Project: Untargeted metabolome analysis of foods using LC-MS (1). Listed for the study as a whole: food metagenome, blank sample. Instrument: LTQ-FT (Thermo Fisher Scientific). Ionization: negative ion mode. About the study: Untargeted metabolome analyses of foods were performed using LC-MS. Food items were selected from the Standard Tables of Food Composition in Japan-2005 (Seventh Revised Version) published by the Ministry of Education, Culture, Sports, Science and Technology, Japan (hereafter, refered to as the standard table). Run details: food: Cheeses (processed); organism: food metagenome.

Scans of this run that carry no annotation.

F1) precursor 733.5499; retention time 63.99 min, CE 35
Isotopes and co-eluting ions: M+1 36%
(673.6016,1000)

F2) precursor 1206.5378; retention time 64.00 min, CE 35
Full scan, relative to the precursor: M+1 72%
(1126.4934,46)
(1144.4873,1000)
(1188.5078,82)

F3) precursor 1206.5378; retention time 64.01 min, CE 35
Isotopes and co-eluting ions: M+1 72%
(1126.5237,47)
(1144.5444,1000)
(1145.5314,845)
(1188.5903,80)
(1189.6189,91)

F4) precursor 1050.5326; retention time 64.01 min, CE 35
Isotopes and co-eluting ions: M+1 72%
(489.3609,44)
(674.6238,98)
(733.5138,89)
(768.8215,52)
(773.7030,75)
(790.5409,71)
(885.2643,76)
(918.4897,126)
(1014.8259,41)
(1032.6333,1000)
(1033.6248,60)

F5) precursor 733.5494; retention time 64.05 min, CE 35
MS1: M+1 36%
(673.6143,1000)

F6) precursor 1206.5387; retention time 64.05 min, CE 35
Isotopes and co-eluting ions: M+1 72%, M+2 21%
(1126.4707,55)
(1127.5511,46)
(1144.4954,967)
(1145.5133,1000)
(1188.4078,134)
(1189.6296,78)

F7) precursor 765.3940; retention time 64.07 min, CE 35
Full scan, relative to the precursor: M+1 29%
(721.4646,1000)

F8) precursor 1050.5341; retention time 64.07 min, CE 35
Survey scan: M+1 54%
(374.2775,126)
(656.2869,157)
(671.6258,47)
(674.4370,131)
(675.2064,62)
(733.3628,164)
(773.6026,46)
(774.4586,43)
(804.2552,68)
(841.1176,58)
(885.3894,342)
(918.7136,125)
(988.7166,91)
(1014.7964,42)
(1031.9883,212)
(1032.5903,1000)
(1033.2449,126)
(1034.2491,49)
(1035.2617,44)

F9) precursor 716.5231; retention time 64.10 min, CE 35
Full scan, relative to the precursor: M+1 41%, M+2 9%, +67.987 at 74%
(253.0546,63)
(281.2641,1000)

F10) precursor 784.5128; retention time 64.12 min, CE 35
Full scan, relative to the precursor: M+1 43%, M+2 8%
(282.2617,48)
(415.1956,79)
(417.3661,212)
(418.3416,62)
(433.4292,46)
(435.3890,52)
(436.4877,48)
(697.4373,1000)
(698.4788,833)

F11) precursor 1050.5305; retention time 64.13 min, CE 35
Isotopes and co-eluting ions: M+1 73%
(374.3233,200)
(489.3336,131)
(580.1918,51)
(674.2807,255)
(715.3777,97)
(733.3512,309)
(824.0327,94)
(841.5481,69)
(885.5210,343)
(918.6650,226)
(933.1686,52)
(988.7830,85)
(992.8580,57)
(997.5645,41)
(1008.3425,41)
(1032.5747,1000)
(1033.6992,127)

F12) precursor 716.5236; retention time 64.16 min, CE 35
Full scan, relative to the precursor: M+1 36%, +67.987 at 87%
(281.2639,1000)
(452.3942,121)

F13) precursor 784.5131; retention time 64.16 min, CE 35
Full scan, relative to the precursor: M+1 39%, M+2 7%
(415.4067,54)
(417.2905,112)
(697.3964,1000)

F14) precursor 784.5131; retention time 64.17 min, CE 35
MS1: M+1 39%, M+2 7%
(279.2070,50)
(415.3530,64)
(417.3999,196)
(419.2988,49)
(435.3882,50)
(697.4499,1000)
(698.4749,615)

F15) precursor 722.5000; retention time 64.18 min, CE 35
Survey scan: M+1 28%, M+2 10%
(290.0454,48)
(616.3609,41)
(661.6348,198)
(662.4991,1000)
(672.9127,44)
(703.6057,67)

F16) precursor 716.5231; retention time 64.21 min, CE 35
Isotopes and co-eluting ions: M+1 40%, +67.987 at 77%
(253.2341,57)
(255.2437,418)
(281.3043,1000)
(452.3315,174)
(668.5011,73)
(698.3930,51)

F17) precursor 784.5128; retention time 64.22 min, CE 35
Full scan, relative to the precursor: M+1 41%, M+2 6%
(417.2562,158)
(435.3930,43)
(697.3902,1000)

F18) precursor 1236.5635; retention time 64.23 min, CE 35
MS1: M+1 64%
(494.4013,54)
(559.5494,82)
(595.2526,45)
(613.4015,458)
(929.4857,1000)
(1039.5526,89)
(1192.6327,148)
(1217.3656,163)
(1218.0181,131)
(1218.7815,61)

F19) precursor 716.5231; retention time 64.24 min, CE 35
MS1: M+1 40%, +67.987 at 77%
(255.2446,378)
(281.2680,1000)
(452.2877,139)
(453.3194,51)
(478.3776,77)

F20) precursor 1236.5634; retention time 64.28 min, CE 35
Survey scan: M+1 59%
(486.4076,46)
(551.3834,48)
(569.6412,66)
(613.2390,238)
(929.4817,1000)
(1174.6913,65)
(1192.5293,196)
(1217.7207,67)
(1218.7932,84)

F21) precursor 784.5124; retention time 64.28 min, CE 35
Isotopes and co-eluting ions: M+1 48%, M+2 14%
(281.3470,99)
(417.3568,201)
(697.4996,1000)

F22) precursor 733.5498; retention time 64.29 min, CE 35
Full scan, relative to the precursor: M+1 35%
(673.6127,1000)
(674.7245,914)

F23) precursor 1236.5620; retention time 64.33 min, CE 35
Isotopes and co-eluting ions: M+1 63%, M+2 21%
(613.1903,283)
(929.5493,1000)
(1192.4575,111)
(1217.5637,120)
(1218.6807,106)

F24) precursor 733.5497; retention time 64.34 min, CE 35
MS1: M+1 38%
(673.6269,1000)
(674.6492,728)

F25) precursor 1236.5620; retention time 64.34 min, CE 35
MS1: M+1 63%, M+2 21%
(543.3550,159)
(559.5918,48)
(569.4941,113)
(613.3162,461)
(929.4421,1000)
(930.4885,510)
(993.7792,63)
(1156.7686,59)
(1181.1685,138)
(1192.6122,132)
(1218.7659,334)
(1219.4863,41)

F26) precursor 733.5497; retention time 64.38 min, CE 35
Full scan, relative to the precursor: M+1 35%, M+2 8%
(646.1762,50)
(673.5818,1000)
(674.5706,851)

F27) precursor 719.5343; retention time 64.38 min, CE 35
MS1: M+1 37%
(659.6974,1000)

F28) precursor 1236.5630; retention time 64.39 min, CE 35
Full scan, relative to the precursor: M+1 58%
(392.0859,70)
(510.2239,109)
(551.1621,194)
(560.2510,66)
(613.2222,996)
(614.3196,667)
(738.3933,66)
(919.5426,139)
(928.7202,146)
(929.3801,1000)
(930.4775,917)
(989.6611,45)
(1127.2487,126)
(1134.4965,267)
(1192.5784,162)
(1193.5936,432)
(1207.3535,42)
(1215.5300,301)
(1218.4663,299)
(1219.6400,243)

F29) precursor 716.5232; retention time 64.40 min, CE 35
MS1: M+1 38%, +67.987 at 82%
(253.1521,55)
(255.2566,446)
(256.2434,75)
(281.2996,1000)
(282.3296,223)
(452.2805,81)

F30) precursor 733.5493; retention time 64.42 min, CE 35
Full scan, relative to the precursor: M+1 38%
(673.6185,1000)
